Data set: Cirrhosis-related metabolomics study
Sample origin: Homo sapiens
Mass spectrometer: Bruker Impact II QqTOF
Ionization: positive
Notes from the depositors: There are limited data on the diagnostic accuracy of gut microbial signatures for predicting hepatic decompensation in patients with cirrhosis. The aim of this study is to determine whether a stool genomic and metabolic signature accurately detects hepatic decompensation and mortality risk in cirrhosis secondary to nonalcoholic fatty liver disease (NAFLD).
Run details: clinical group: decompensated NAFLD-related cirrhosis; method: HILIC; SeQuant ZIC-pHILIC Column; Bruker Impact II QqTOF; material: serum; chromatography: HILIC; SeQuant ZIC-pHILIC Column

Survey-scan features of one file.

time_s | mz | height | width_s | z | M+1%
1685 | 283.2627 | 7.6e2 | 70 | - | -
1686 | 193.1584 | 8.4e2 | 60 | - | -
1687 | 163.0750 | 3.4e2 | 7 | - | -
1688 | 294.9519 | 6.5e2 | 9 | - | -
1688 | 315.2298 | 5.9e2 | 8 | - | -
1688 | 95.0855 | 5.9e2 | 8 | - | -
1689 | 221.1163 | 4.6e2 | 4 | - | -
1691 | 428.2736 | 7.4e2 | 3 | - | -
1691 | 155.1061 | 6.3e2 | 10 | - | -
1691 | 437.2663 | 4.9e2 | 3 | - | -
1691 | 325.3089 | 5.7e2 | 19 | - | -
1691 | 132.1025 | 3.8e2 | 5 | - | -
1692 | 393.2408 | 8.7e2 | 57 | - | -
1692 | 131.1172 | 5.7e2 | 6 | - | -
1692 | 411.2505 | 9.2e2 | 5 | - | -
1692 | 229.1791 | 7.2e2 | 16 | - | -
1693 | 111.1169 | 7.4e2 | 27 | - | -
1693 | 339.3258 | 4.2e2 | 4 | - | -
1693 | 251.1811 | 7.2e2 | 19 | - | -
1694 | 244.1903 | 8.6e2 | 48 | - | -
1694 | 435.2516 | 7.3e2 | 23 | - | -
1694 | 255.1943 | 4.8e2 | 5 | - | -
1694 | 175.1475 | 4.7e2 | 10 | - | -
1694 | 411.2457 | 4.6e2 | 4 | - | -
1695 | 183.1373 | 6.2e2 | 2 | - | -
1695 | 663.4553 | 6.8e2 | 9 | - | -
1696 | 222.1463 | 3.4e2 | 4 | - | -
1697 | 325.3114 | 7.2e2 | 5 | - | -
1697 | 209.1523 | 5.9e2 | 2 | - | -
1697 | 255.2315 | 6.9e2 | 7 | - | -
1698 | 315.2330 | 8.3e2 | 10 | - | -
1698 | 432.2383 | 5.4e2 | 10 | - | -
1698 | 452.2785 | 8.9e2 | 27 | - | -
1698 | 155.1069 | 6.9e2 | 5 | - | -
1699 | 329.0070 | 6.4e2 | 4 | - | -
1699 | 199.1691 | 5.0e2 | 5 | - | -
1699 | 214.1790 | 7.0e2 | 5 | - | -
1701 | 681.4808 | 6.4e2 | 3 | - | -
1701 | 183.1379 | 5.9e2 | 5 | - | -
1701 | 171.1016 | 3.7e2 | 3 | - | -
1702 | 229.1795 | 7.2e2 | 9 | - | -
1702 | 325.3086 | 6.8e2 | 3 | - | -
1703 | 454.2960 | 4.0e2 | 5 | - | -
1705 | 327.0062 | 5.1e2 | 3 | - | -
1705 | 107.9669 | 1.2e3 | 6 | - | -
1706 | 246.2058 | 2.1e3 | 40 | - | -
1707 | 115.1119 | 7.9e2 | 17 | - | -
1707 | 255.2321 | 6.3e2 | 4 | - | -
1708 | 329.0060 | 5.3e2 | 4 | - | -
1709 | 244.1899 | 8.1e2 | 13 | - | -
1710 | 681.4878 | 8.5e2 | 4 | - | -
1711 | 311.2002 | 1.3e3 | 15 | - | -
1711 | 329.2101 | 7.1e2 | 6 | - | -
1711 | 269.2482 | 7.9e2 | 8 | - | -
1712 | 315.2314 | 1.6e3 | 16 | - | -
1712 | 312.2046 | 7.1e2 | 2 | - | -
1712 | 122.0807 | 6.4e2 | 5 | - | -
1712 | 90.0550 | 4.4e2 | 7 | - | -
1713 | 313.1419 | 7.1e2 | 9 | - | -
1713 | 166.9659 | 6.2e2 | 3 | - | -
1713 | 359.3156 | 5.7e2 | 5 | - | -
1714 | 311.2936 | 6.8e2 | 10 | - | -
1714 | 325.3114 | 7.5e2 | 22 | - | -
1715 | 454.2938 | 6.6e2 | 10 | - | -
1715 | 269.2114 | 6.0e2 | 6 | - | -
1715 | 663.4550 | 5.4e2 | 7 | - | -
1715 | 339.3278 | 4.9e2 | 4 | - | -
1716 | 114.0913 | 4.9e2 | 7 | - | -
1716 | 437.2661 | 4.9e2 | 5 | - | -
1716 | 297.2432 | 4.0e2 | 6 | - | -
1717 | 496.3439 | 8.1e2 | 8 | - | -
1717 | 345.2061 | 6.4e2 | 6 | - | -
1717 | 103.1120 | 5.2e2 | 8 | - | -
1717 | 241.0024 | 4.1e2 | 3 | - | -
1717 | 172.1340 | 3.9e2 | 3 | - | -
1718 | 681.4812 | 8.0e2 | 10 | - | -
1718 | 79.0749 | 5.6e2 | 4 | - | -
1720 | 411.2503 | 6.1e2 | 31 | - | -
1721 | 435.2518 | 8.3e2 | 11 | - | -
1722 | 313.1442 | 6.0e2 | 6 | - | -
1723 | 297.2786 | 9.0e2 | 14 | - | -
1723 | 265.0034 | 5.4e2 | 10 | - | -
1724 | 122.0812 | 9.5e2 | 35 | - | -
1724 | 522.9525 | 5.2e2 | 7 | - | -
1725 | 437.2653 | 4.7e2 | 6 | - | -
1726 | 250.1771 | 5.9e2 | 20 | - | -
1726 | 496.3404 | 1.0e3 | 75 | - | -
1727 | 241.0021 | 5.2e2 | 3 | - | -
1727 | 435.2517 | 7.2e2 | 18 | - | -
1727 | 103.1126 | 5.8e2 | 2 | - | -
1727 | 79.0754 | 5.6e2 | 10 | - | -
1727 | 663.4508 | 5.0e2 | 10 | - | -
1728 | 758.5690 | 8.1e2 | 52 | - | -
1728 | 269.2118 | 4.6e2 | 5 | - | -
1728 | 283.2275 | 4.2e2 | 7 | - | -
1729 | 116.0707 | 7.8e2 | 21 | - | -
1729 | 121.1223 | 6.4e2 | 22 | - | -
1729 | 114.0916 | 3.8e2 | 5 | - | -
1730 | 681.4844 | 1.0e3 | 37 | - | -
1730 | 122.0964 | 5.7e2 | 8 | - | -
1730 | 411.2500 | 4.5e2 | 2 | - | -
1732 | 452.2778 | 6.6e2 | 15 | - | -
1732 | 111.0555 | 4.7e2 | 7 | - | -
1733 | 166.9655 | 6.4e2 | 12 | - | -
1733 | 316.2359 | 4.7e2 | 4 | - | -
1733 | 268.0146 | 5.8e2 | 18 | - | -
1735 | 241.2164 | 4.1e2 | 6 | - | -
1736 | 387.9399 | 6.5e2 | 11 | - | -
1736 | 760.5832 | 5.4e2 | 12 | - | -
1737 | 164.9703 | 1.1e3 | 17 | - | -
1737 | 136.0608 | 5.3e2 | 5 | - | -
1737 | 339.3270 | 5.0e2 | 7 | - | -
1737 | 329.2096 | 3.6e2 | 3 | - | -
1738 | 114.0912 | 7.3e2 | 20 | - | -
1738 | 117.1013 | 4.5e2 | 3 | - | -
1738 | 428.2778 | 7.5e2 | 26 | - | -
1738 | 123.0554 | 4.7e2 | 7 | - | -
1738 | 433.2346 | 4.2e2 | 9 | - | -
1739 | 107.9670 | 4.8e2 | 15 | - | -
1742 | 269.2103 | 5.7e2 | 20 | - | -
1743 | 680.4784 | 1.1e3 | 8 | - | -
1743 | 111.0558 | 4.8e2 | 6 | - | -
1743 | 172.1327 | 4.4e2 | 10 | - | -
1744 | 313.1445 | 8.9e2 | 29 | - | -
1744 | 452.2760 | 4.8e2 | 14 | - | -
1745 | 211.1679 | 6.0e2 | 16 | - | -
1746 | 200.1637 | 5.1e2 | 18 | - | -
1746 | 760.5807 | 4.2e2 | 12 | - | -
1747 | 294.9506 | 9.0e2 | 32 | - | -
1747 | 435.2547 | 5.1e2 | 3 | - | -
1748 | 246.2037 | 9.3e2 | 3 | - | -
1748 | 265.0033 | 7.9e2 | 17 | - | -
1749 | 149.0227 | 6.4e2 | 26 | - | -
1749 | 628.3717 | 4.2e2 | 7 | - | -
1750 | 250.1771 | 6.8e2 | 3 | - | -
1752 | 297.2785 | 1.2e3 | 21 | - | -
1752 | 283.2615 | 9.7e2 | 6 | - | -
1752 | 325.3092 | 7.7e2 | 18 | - | -
1752 | 90.0553 | 5.0e2 | 6 | - | -
1752 | 435.2508 | 5.0e2 | 10 | - | -
1752 | 520.3359 | 5.0e2 | 11 | - | -
1752 | 86.0965 | 3.8e2 | 5 | - | -
1753 | 72.0809 | 5.1e2 | 5 | - | -
1755 | 331.2846 | 4.1e2 | 3 | - | -
1757 | 121.1223 | 8.9e2 | 15 | - | -
1757 | 91.0543 | 5.6e2 | 7 | - | -
1757 | 104.0705 | 6.5e2 | 8 | - | -
1757 | 329.2093 | 5.1e2 | 9 | - | -
1757 | 786.6028 | 6.3e2 | 5 | - | -
1759 | 90.0549 | 7.3e2 | 37 | - | -
1759 | 125.0706 | 5.6e2 | 9 | - | -
1759 | 452.2789 | 5.3e2 | 8 | - | -
1759 | 147.1128 | 5.3e2 | 2 | - | -
1759 | 759.5705 | 4.0e2 | 4 | - | -
1759 | 250.1763 | 4.7e2 | 9 | - | -
1760 | 758.5745 | 8.4e2 | 9 | - | -
1760 | 435.2490 | 7.5e2 | 10 | - | -
1760 | 86.0966 | 6.2e2 | 3 | - | -
1760 | 269.2102 | 5.0e2 | 5 | - | -
1760 | 520.3415 | 3.8e2 | 6 | - | -
1762 | 151.0976 | 5.6e2 | 6 | - | -
1763 | 663.4535 | 7.1e2 | 34 | - | -
1763 | 758.5658 | 6.7e2 | 5 | - | -
1763 | 111.0552 | 5.8e2 | 4 | - | -
1764 | 297.2438 | 5.6e2 | 13 | - | -
1765 | 195.1220 | 5.6e2 | 23 | - | -
1765 | 628.3708 | 3.8e2 | 8 | - | -
1765 | 339.3277 | 5.1e2 | 6 | - | -
1765 | 416.2155 | 5.0e2 | 6 | - | -
1765 | 760.5836 | 4.8e2 | 5 | - | -
1765 | 171.1015 | 4.6e2 | 7 | - | -
1766 | 125.0714 | 6.5e2 | 5 | - | -
1767 | 205.0849 | 7.4e2 | 6 | - | -
1769 | 123.0554 | 3.8e2 | 3 | - | -
1769 | 294.9516 | 9.2e2 | 69 | - | -
1769 | 84.0807 | 8.0e2 | 6 | - | -
1769 | 107.9672 | 6.2e2 | 5 | - | -
1769 | 250.1771 | 6.0e2 | 3 | - | -
1770 | 72.0806 | 4.6e2 | 11 | - | -
1770 | 255.2317 | 8.4e2 | 47 | - | -
1770 | 325.3104 | 7.5e2 | 8 | - | -
1770 | 297.2406 | 5.8e2 | 5 | - | -
1771 | 227.1996 | 5.6e2 | 10 | - | -
1772 | 758.5609 | 7.3e2 | 5 | - | -
1772 | 416.2185 | 4.3e2 | 6 | - | -
1774 | 136.0616 | 5.8e2 | 6 | - | -
1774 | 435.2509 | 4.7e2 | 4 | - | -
1775 | 145.1341 | 4.9e2 | 5 | - | -
1775 | 393.2406 | 6.7e2 | 13 | - | -
1777 | 229.1987 | 9.9e2 | 17 | - | -
1777 | 325.3104 | 7.3e2 | 12 | - | -
1778 | 91.0544 | 4.6e2 | 6 | - | -
1778 | 172.1330 | 4.4e2 | 7 | - | -
1779 | 329.2116 | 5.5e2 | 16 | - | -
1780 | 420.3318 | 4.5e2 | 10 | - | -
1780 | 200.1635 | 4.2e2 | 8 | - | -
1781 | 125.0713 | 7.3e2 | 17 | - | -
1781 | 122.0812 | 6.9e2 | 34 | - | -
1781 | 314.2691 | 4.9e2 | 6 | - | -
1781 | 205.0864 | 4.1e2 | 9 | - | -
